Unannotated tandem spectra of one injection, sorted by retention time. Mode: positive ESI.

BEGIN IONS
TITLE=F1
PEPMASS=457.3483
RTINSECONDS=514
457.350 100
186.889 17
343.265 15
302.188 14
239.801 13
399.283 13
252.964 13
440.248 12
413.271 12
209.076 11
356.145 11
123.117 10
201.144 10
363.055 10
454.463 10
149.128 10
158.962 10
442.319 10
185.893 9
215.056 9
329.091 9
295.228 8
END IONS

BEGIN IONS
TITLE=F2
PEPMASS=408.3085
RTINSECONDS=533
250.176 100
94.026 62
206.158 28
266.172 25
150.089 23
251.175 22
192.134 20
81.019 19
98.098 16
178.118 16
131.006 14
220.173 13
198.108 13
247.246 13
140.998 13
164.102 13
392.330 12
136.071 12
191.004 12
96.042 12
64.899 12
95.031 12
END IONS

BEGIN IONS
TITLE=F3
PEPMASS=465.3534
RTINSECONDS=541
465.353 100
183.966 14
354.245 14
355.219 12
143.114 11
252.882 11
269.114 11
171.092 10
353.231 10
242.849 9
305.244 9
313.270 9
311.293 9
306.203 9
261.023 8
151.148 8
368.355 8
236.081 8
312.300 8
408.061 7
164.108 7
362.805 7
END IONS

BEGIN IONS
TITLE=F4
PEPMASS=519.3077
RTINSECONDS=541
519.306 100
243.133 21
517.349 19
475.833 12
209.116 11
457.310 11
431.457 11
188.103 11
359.186 11
184.888 11
232.142 10
293.083 10
349.346 10
425.302 10
201.051 9
516.351 9
227.256 9
289.196 9
419.293 9
417.378 8
214.174 8
463.243 8
END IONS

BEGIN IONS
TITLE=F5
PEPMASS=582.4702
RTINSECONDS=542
368.351 100
369.356 31
311.295 23
102.091 20
81.067 18
582.468 17
421.254 17
325.212 16
317.182 13
115.043 11
394.378 11
394.423 11
223.146 10
114.086 10
310.966 10
312.332 10
235.129 9
301.211 9
422.278 9
151.072 9
280.213 9
279.209 8
END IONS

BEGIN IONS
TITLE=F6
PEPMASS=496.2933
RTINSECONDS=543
496.294 100
261.120 7
493.360 6
103.903 6
187.112 6
241.160 6
137.060 5
344.042 5
450.453 5
196.171 5
259.164 5
479.391 5
267.112 5
162.158 5
131.085 5
440.247 5
484.160 4
419.260 4
204.055 4
283.269 4
237.124 4
411.275 4
END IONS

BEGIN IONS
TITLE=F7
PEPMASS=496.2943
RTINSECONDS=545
496.294 100
254.237 10
184.893 10
285.119 9
280.206 9
494.388 8
182.897 8
218.868 8
301.207 8
353.254 8
203.006 8
162.903 8
168.174 8
283.173 8
143.085 7
223.097 7
335.213 7
359.292 7
326.186 7
153.976 7
290.963 7
159.097 7
END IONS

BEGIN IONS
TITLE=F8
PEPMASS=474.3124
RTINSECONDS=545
362.186 100
250.062 58
306.126 45
418.242 32
307.132 24
472.356 21
251.063 18
363.190 18
250.105 16
471.330 14
201.164 13
109.095 12
198.844 12
137.093 12
243.748 12
311.176 12
419.253 11
283.296 11
309.125 11
171.014 10
185.885 10
419.305 10
END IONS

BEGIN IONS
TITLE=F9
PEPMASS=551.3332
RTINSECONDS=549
551.332 100
490.354 14
388.288 13
291.190 12
379.232 12
323.167 12
413.254 11
490.427 11
73.048 11
177.112 11
528.561 10
166.106 10
195.223 10
327.194 10
401.222 10
419.012 10
109.098 9
290.119 9
192.138 9
195.100 9
172.118 9
281.289 9
END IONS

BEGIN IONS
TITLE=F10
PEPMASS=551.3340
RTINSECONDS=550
551.331 100
323.171 14
159.117 11
539.005 10
200.246 10
243.129 10
200.136 9
233.064 9
177.070 9
415.200 9
530.345 9
388.304 8
504.535 8
225.034 8
313.010 8
381.292 8
348.366 8
242.945 8
378.228 7
479.374 7
549.318 7
256.868 7
END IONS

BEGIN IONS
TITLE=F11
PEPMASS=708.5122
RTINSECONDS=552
663.453 100
551.326 53
607.388 46
495.260 37
608.391 35
564.511 32
664.458 29
563.507 24
381.287 23
552.328 22
705.512 18
665.460 17
645.614 16
120.974 15
342.786 14
240.235 14
439.234 14
496.285 14
269.150 14
645.109 14
349.253 14
671.528 14
END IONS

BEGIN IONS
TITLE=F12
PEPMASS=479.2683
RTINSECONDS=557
479.270 100
314.239 14
231.934 12
97.905 12
121.103 11
444.483 11
465.278 11
477.405 11
437.270 11
339.284 10
369.320 10
223.059 10
165.011 10
369.244 9
198.136 9
403.253 8
459.243 8
476.311 8
185.885 8
351.252 7
346.151 6
472.056 6
END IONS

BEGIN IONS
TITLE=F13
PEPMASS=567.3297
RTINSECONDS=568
511.268 100
567.329 89
291.121 26
383.181 21
363.268 20
512.273 18
455.203 17
452.268 15
192.108 14
243.134 13
347.182 13
284.816 13
348.178 13
370.264 13
275.122 13
195.084 12
523.237 11
307.223 11
249.250 11
119.083 11
255.087 11
294.023 11
END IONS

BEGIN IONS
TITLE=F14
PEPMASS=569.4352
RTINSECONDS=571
569.433 100
363.270 60
567.337 37
291.117 35
157.100 34
307.211 33
364.271 31
251.143 29
219.176 24
511.268 22
119.087 21
457.317 20
527.995 17
499.378 16
176.066 15
411.256 15
513.381 15
311.310 14
512.270 14
394.258 14
257.911 14
149.056 14
END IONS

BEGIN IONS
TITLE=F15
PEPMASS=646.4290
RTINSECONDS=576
646.428 100
234.149 35
283.116 32
586.405 19
223.092 14
166.049 12
66.975 12
474.292 11
257.101 11
280.152 11
534.302 10
339.112 10
320.130 10
643.432 10
216.098 9
590.395 9
242.289 9
288.183 9
422.172 9
111.114 9
206.094 9
403.200 9
END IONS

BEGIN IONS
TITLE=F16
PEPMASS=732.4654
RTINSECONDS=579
732.466 100
687.437 52
688.437 26
730.448 25
306.171 23
689.429 18
589.524 16
729.007 15
672.451 15
124.123 14
730.631 13
282.110 12
229.145 12
329.246 12
181.946 11
324.187 11
117.089 11
141.142 11
408.789 11
267.119 11
312.142 10
517.573 10
END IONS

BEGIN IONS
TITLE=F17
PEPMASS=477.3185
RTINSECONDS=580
477.319 100
365.190 34
366.196 24
153.055 24
311.299 16
213.177 13
364.215 13
438.090 13
429.298 12
154.058 11
292.158 11
350.276 11
211.130 11
438.223 10
167.140 10
312.293 10
248.059 10
216.025 10
243.196 10
255.074 10
475.310 10
475.343 10
END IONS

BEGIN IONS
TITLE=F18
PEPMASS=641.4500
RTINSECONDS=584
477.318 100
641.448 46
280.155 38
478.321 31
278.134 26
289.185 21
479.326 20
191.136 19
234.148 19
298.159 18
477.396 18
317.182 17
389.187 15
412.256 15
506.359 13
360.136 13
318.197 13
381.277 13
418.304 12
581.437 12
319.198 12
283.260 12
END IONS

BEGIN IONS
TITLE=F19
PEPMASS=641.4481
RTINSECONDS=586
477.317 100
641.444 44
478.319 35
335.198 28
584.391 18
469.304 17
317.191 16
584.428 15
260.129 14
298.167 13
205.172 13
280.150 13
581.406 11
581.437 11
293.164 11
215.862 10
216.130 10
289.188 10
176.134 10
639.418 10
343.375 9
411.296 9
END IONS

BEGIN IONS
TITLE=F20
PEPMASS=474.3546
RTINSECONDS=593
474.348 100
249.066 62
362.230 49
305.131 33
471.333 27
361.199 25
138.985 22
192.174 22
267.148 21
245.075 21
413.261 20
471.399 20
472.334 19
362.195 19
199.052 18
149.021 17
437.366 17
429.317 17
124.122 16
185.893 16
301.118 16
83.064 16
END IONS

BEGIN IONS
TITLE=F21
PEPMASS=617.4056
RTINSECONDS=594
617.400 100
615.574 24
157.122 19
414.265 16
167.109 12
322.214 11
487.309 11
242.858 10
575.338 10
413.294 10
158.121 10
323.954 10
615.419 9
437.353 9
527.488 9
614.605 9
177.117 9
99.079 9
324.903 9
384.089 9
411.268 9
225.118 9
END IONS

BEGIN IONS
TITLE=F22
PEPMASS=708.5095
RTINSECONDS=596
663.453 100
551.326 67
607.388 65
664.457 42
495.266 37
608.398 23
496.275 19
563.500 16
553.336 15
665.459 14
552.330 12
564.499 9
609.383 9
383.143 8
495.324 8
664.362 8
533.610 7
283.136 7
565.526 7
559.315 7
706.369 7
216.929 6
END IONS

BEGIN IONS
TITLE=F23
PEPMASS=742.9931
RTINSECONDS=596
742.995 100
740.518 49
164.013 39
175.135 29
663.461 26
664.459 26
413.271 23
604.549 22
600.505 22
87.044 21
229.151 20
603.527 20
258.165 18
216.935 18
661.460 18
577.513 17
373.243 17
117.105 17
187.131 17
157.117 16
241.225 16
377.249 16
END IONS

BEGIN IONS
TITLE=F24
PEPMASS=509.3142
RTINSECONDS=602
509.313 100
507.367 22
184.889 19
187.125 18
337.324 18
189.239 18
495.410 18
427.407 16
254.237 15
363.812 15
197.191 14
331.109 13
497.948 13
149.019 13
265.060 13
379.188 13
336.940 12
507.562 12
150.023 12
285.133 12
355.177 12
488.382 12
END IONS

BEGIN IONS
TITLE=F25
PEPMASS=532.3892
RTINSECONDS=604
375.206 100
158.961 37
431.265 34
319.145 29
432.275 26
487.332 21
376.208 21
184.891 20
162.996 16
512.514 16
251.051 15
197.194 15
530.371 14
199.119 13
342.767 13
357.136 13
488.361 13
240.133 13
213.052 12
529.685 12
485.307 12
107.964 12
END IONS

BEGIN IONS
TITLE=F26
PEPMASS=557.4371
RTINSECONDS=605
557.438 100
184.889 6
295.894 6
326.298 5
453.382 5
284.813 5
124.087 5
511.381 5
139.114 5
497.385 5
458.298 5
179.142 5
230.984 5
270.094 5
179.080 5
231.102 5
133.103 4
383.361 4
174.014 4
513.282 4
555.204 4
167.045 4
END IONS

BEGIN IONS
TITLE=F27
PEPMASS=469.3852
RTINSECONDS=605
469.384 100
123.077 14
289.206 12
222.984 12
355.088 12
467.357 11
162.997 11
220.203 11
467.187 11
142.138 10
119.089 10
184.887 10
441.299 10
83.084 10
296.154 10
429.315 10
431.337 10
175.041 10
449.412 10
328.679 9
329.152 9
446.316 9
END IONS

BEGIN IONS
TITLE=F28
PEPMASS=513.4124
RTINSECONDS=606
513.412 100
510.313 4
469.318 2
495.459 2
511.401 2
360.265 2
191.090 2
222.187 2
470.295 2
336.795 2
428.267 2
213.799 2
284.171 2
95.084 2
401.008 2
499.805 2
465.514 2
175.034 2
189.067 2
284.818 2
176.037 1
306.830 1
END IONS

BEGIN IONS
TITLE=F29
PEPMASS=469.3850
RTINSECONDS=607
469.387 100
467.390 4
466.356 3
467.794 3
184.886 3
456.333 2
401.367 2
427.276 2
453.251 2
123.117 2
429.288 2
467.358 2
329.192 2
312.300 2
311.082 2
153.006 2
412.321 2
175.028 2
216.920 2
466.423 2
107.964 2
223.998 2
END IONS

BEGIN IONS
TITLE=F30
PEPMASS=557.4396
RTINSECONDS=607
557.440 100
199.111 18
350.775 17
515.323 14
499.254 13
555.523 13
204.138 13
142.943 12
401.247 11
269.183 11
143.085 11
461.175 11
548.885 11
239.072 10
509.329 10
457.283 10
320.663 10
107.968 10
264.966 10
411.272 10
511.395 10
521.574 9
END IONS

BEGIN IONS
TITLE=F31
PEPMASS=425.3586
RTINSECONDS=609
425.360 100
238.184 4
260.208 4
244.211 3
184.886 3
397.136 3
181.046 3
226.950 3
251.922 3
315.738 3
143.081 3
282.825 3
324.827 3
407.391 2
372.824 2
382.322 2
332.051 2
420.870 2
423.310 2
97.100 2
420.780 2
123.117 2
END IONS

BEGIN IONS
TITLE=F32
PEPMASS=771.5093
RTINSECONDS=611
771.512 100
244.165 52
408.768 52
409.237 49
87.043 44
691.488 44
323.217 43
731.050 43
769.054 43
235.023 42
316.155 41
352.217 41
536.083 41
203.125 40
408.244 40
769.509 39
191.128 38
231.156 37
693.209 37
117.093 36
189.075 36
113.059 35
END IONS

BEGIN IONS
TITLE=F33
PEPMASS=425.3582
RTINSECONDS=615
423.325 100
425.358 40
407.298 17
408.287 7
421.067 7
219.178 7
220.170 6
377.792 6
297.130 6
138.905 5
149.133 5
191.106 5
310.220 5
186.886 5
121.861 5
366.415 5
375.967 5
385.181 4
394.277 4
391.259 4
284.244 4
312.005 4
END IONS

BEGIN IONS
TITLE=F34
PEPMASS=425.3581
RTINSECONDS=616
423.323 100
425.360 54
407.291 17
288.003 9
175.033 9
357.091 8
423.267 8
184.892 8
132.986 7
161.134 7
350.171 7
133.103 7
310.283 7
252.876 7
391.275 6
83.086 6
351.232 6
377.239 6
234.121 6
199.074 5
385.176 5
215.216 5
END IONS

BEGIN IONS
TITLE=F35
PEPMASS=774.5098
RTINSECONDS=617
774.510 100
602.373 19
772.503 18
715.500 16
714.489 16
334.160 12
422.269 11
771.523 10
334.242 9
214.223 9
771.024 9
664.812 8
718.494 8
432.225 8
158.018 8
419.321 8
176.067 8
442.297 8
184.891 8
381.327 8
598.851 8
280.153 8
END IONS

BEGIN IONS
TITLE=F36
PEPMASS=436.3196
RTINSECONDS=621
436.320 100
381.263 13
380.245 10
119.079 8
215.179 8
191.029 8
365.236 8
65.952 7
296.684 7
407.275 7
213.000 7
380.270 6
388.175 6
420.282 6
184.900 6
151.096 6
434.345 6
393.366 5
248.109 5
433.322 5
409.738 5
246.840 5
END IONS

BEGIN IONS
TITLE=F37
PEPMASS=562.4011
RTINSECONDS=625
363.174 100
307.109 38
419.235 27
364.176 23
308.111 23
251.044 16
420.232 14
560.518 13
310.314 11
559.511 10
107.968 10
309.326 10
457.277 9
475.295 9
282.285 8
559.385 8
476.302 8
560.381 7
281.297 7
183.174 7
283.283 6
283.256 6
END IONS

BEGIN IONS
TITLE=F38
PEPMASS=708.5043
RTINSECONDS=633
706.480 100
663.453 79
607.390 71
608.398 65
646.466 64
664.448 63
282.818 54
551.329 53
704.949 48
705.453 47
345.172 41
665.447 41
594.346 40
512.353 39
175.131 38
162.049 37
412.789 37
485.435 37
552.337 36
705.948 36
295.921 35
259.167 34
END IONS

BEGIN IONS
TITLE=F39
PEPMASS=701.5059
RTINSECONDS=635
701.505 100
563.497 30
699.450 27
157.124 23
589.391 22
459.320 18
80.949 17
643.349 15
360.326 13
622.287 13
97.100 13
229.142 13
125.132 13
255.157 12
121.109 12
338.951 12
646.691 12
243.069 12
321.198 12
244.164 12
262.204 12
447.703 12
END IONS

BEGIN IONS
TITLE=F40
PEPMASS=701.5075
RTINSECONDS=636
701.503 100
563.505 35
698.459 24
699.436 24
459.320 23
117.091 23
698.946 20
659.357 19
157.121 18
559.517 17
376.159 16
111.047 15
699.950 14
276.836 14
119.084 14
81.069 13
347.184 13
242.920 13
102.929 13
132.098 13
488.303 13
564.518 13
END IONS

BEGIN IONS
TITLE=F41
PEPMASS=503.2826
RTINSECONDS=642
503.279 100
457.275 32
184.890 25
164.911 17
501.425 16
123.053 15
274.298 14
500.379 14
313.073 14
315.240 14
401.223 14
483.352 13
501.495 13
148.942 13
162.050 13
309.150 13
246.109 12
411.274 12
457.340 12
311.278 12
437.237 12
465.325 12
END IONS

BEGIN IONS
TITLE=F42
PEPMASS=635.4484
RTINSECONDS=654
635.448 100
633.432 45
521.306 28
523.325 17
524.328 12
253.101 11
256.955 9
454.789 9
90.979 9
250.155 9
280.044 9
175.055 9
193.101 8
411.194 8
578.399 8
598.016 8
370.973 8
509.388 8
162.911 8
268.812 8
153.053 8
235.053 7
END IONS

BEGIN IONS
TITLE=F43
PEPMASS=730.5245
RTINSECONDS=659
730.519 100
728.501 31
728.958 29
620.326 27
226.949 25
727.481 23
255.092 22
720.463 20
686.439 18
685.438 18
301.011 16
669.414 16
90.973 15
388.841 15
619.318 15
619.411 15
217.767 15
531.944 14
123.117 14
201.164 14
258.113 14
543.849 14
END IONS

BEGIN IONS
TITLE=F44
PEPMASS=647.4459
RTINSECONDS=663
647.446 100
645.486 25
434.283 13
286.143 12
430.274 11
588.564 10
346.862 10
535.325 10
269.135 10
432.516 10
600.971 10
508.981 9
406.289 9
490.292 9
190.131 9
183.214 9
607.024 9
90.984 9
365.385 9
295.194 9
539.273 8
579.888 8
END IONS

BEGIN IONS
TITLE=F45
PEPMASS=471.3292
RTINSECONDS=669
471.332 100
252.974 17
355.251 16
173.114 15
90.979 15
175.036 14
468.393 14
233.083 13
215.138 13
428.305 12
469.459 12
135.115 12
425.344 11
136.124 11
229.193 11
301.163 11
384.339 11
196.985 11
381.084 11
469.389 11
168.157 10
176.064 10
END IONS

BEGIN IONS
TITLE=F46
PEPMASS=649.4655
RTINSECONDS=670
649.467 100
647.446 75
537.340 19
213.074 15
304.152 12
535.323 11
190.127 10
539.348 9
211.059 9
195.063 9
240.137 8
589.434 8
175.041 7
167.068 7
350.158 7
193.049 7
348.178 7
475.314 7
423.193 7
94.065 6
186.094 6
387.909 6
END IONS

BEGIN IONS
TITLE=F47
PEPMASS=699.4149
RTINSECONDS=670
699.413 100
645.366 45
589.308 14
226.955 14
187.071 12
150.189 12
679.451 11
267.276 10
90.981 10
623.378 10
396.108 10
227.964 10
184.887 9
117.089 9
203.137 9
302.023 8
459.367 8
132.986 8
455.303 8
166.121 8
190.952 8
263.987 8
END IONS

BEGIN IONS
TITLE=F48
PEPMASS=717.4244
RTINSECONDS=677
497.279 100
717.422 41
498.281 38
577.523 15
137.094 12
441.219 11
499.277 10
647.438 8
661.344 8
193.159 7
442.224 7
497.093 7
500.276 7
538.299 7
292.094 6
455.197 6
109.099 6
117.078 6
307.007 6
669.398 6
578.512 6
195.134 6
END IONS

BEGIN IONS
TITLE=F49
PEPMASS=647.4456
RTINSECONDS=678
647.447 100
535.317 48
216.923 32
475.301 26
587.424 24
213.074 23
588.434 22
211.062 22
193.047 21
589.447 18
537.331 17
176.069 16
159.047 15
477.319 14
597.569 14
158.967 14
474.294 13
253.082 12
363.184 12
447.022 12
304.147 12
218.922 12
END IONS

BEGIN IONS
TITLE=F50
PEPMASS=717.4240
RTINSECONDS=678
497.279 100
717.416 29
498.282 25
441.220 14
499.280 14
226.954 14
151.111 9
243.940 9
713.410 9
83.082 9
158.962 8
137.100 8
578.513 8
164.009 7
323.904 7
385.786 7
277.869 7
416.311 7
187.066 7
222.154 7
498.500 7
330.987 7
END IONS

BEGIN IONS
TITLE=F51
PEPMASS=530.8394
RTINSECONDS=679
226.953 100
158.964 27
90.975 20
284.818 17
329.177 16
205.105 16
512.416 15
273.187 15
336.915 15
486.368 15
327.024 14
461.965 14
530.839 14
482.051 14
352.990 14
528.468 14
362.987 14
320.859 13
190.025 13
346.780 13
277.233 13
528.173 13
END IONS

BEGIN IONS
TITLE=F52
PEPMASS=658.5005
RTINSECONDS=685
658.501 100
656.487 54
544.360 31
546.373 26
226.952 9
225.072 9
176.064 9
545.357 8
433.235 7
432.236 7
216.923 7
547.380 6
549.348 6
306.179 6
206.080 6
434.251 6
387.882 6
403.772 5
250.882 5
477.321 5
434.303 5
173.020 5
END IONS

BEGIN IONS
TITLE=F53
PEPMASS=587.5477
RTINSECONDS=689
587.545 100
226.953 55
216.924 22
383.011 22
132.988 19
499.405 17
90.978 16
196.870 16
315.014 16
324.899 16
474.369 15
585.560 15
158.966 15
369.358 15
375.254 14
176.037 14
405.135 14
176.906 14
304.994 14
329.145 14
379.223 14
176.058 13
END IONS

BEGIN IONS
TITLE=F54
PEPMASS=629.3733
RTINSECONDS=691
629.374 100
226.955 28
444.982 17
197.007 16
584.448 15
627.426 14
298.021 13
366.918 13
505.197 13
176.065 13
440.198 12
256.238 12
575.333 12
385.388 12
584.525 12
495.021 11
215.147 11
271.019 11
369.313 11
381.099 11
428.424 11
230.990 10
END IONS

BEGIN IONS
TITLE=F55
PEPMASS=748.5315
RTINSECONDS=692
748.531 100
688.521 50
216.921 41
90.975 32
702.397 31
745.554 30
746.444 28
302.216 24
476.047 23
265.161 23
226.952 22
610.442 22
689.529 22
167.096 22
320.155 22
594.957 21
239.124 19
242.843 19
305.936 19
342.863 19
497.284 19
543.019 19
END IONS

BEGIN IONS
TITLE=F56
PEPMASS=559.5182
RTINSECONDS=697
559.514 100
515.314 95
162.052 50
216.929 48
557.461 37
285.808 36
200.954 34
148.939 34
298.025 33
229.081 33
249.106 33
446.291 33
190.044 31
515.350 30
158.965 29
473.274 29
284.813 29
327.981 29
252.977 28
457.289 28
438.414 27
492.106 27
END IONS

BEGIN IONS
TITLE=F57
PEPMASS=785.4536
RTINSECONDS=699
785.451 100
226.951 21
124.094 11
216.927 11
110.073 11
218.928 10
544.943 10
233.170 10
410.752 9
620.413 9
352.797 8
702.398 8
177.096 8
550.992 8
626.688 8
190.052 8
230.990 8
258.164 7
464.296 7
525.385 7
579.504 7
617.515 7
END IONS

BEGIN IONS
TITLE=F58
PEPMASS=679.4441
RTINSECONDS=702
677.409 100
511.256 61
455.196 59
567.320 53
679.446 40
568.324 38
624.388 26
513.257 20
623.387 20
677.639 18
399.131 17
569.333 16
134.014 16
510.831 16
567.926 15
105.073 15
561.525 15
623.281 15
439.202 14
325.174 14
175.041 14
194.994 14
END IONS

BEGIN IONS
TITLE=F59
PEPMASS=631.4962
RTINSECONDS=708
474.313 100
530.372 97
586.436 67
531.378 34
475.324 30
587.441 27
629.508 16
588.448 14
257.006 14
418.245 13
308.301 11
629.089 11
475.137 11
531.170 11
591.868 10
285.187 10
167.060 9
95.082 9
226.947 9
586.300 9
342.224 9
275.314 8
END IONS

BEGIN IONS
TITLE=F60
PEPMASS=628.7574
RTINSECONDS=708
586.439 100
530.375 67
587.440 32
474.309 23
351.304 14
217.082 14
233.186 12
188.103 12
248.160 12
165.126 11
560.713 11
333.291 10
498.384 10
256.038 10
351.226 10
588.455 10
277.167 9
559.025 9
626.902 9
586.559 9
626.412 9
346.266 9
END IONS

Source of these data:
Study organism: Homo sapiens
Acquired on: maXis
Study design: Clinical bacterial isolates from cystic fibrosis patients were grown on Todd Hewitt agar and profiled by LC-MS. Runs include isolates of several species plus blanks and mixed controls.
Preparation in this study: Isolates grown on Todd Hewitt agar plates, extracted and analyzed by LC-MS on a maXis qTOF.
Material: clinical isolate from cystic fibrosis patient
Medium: Todd Hewitt agar
Data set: CF Strains Todd Hewitt Agar
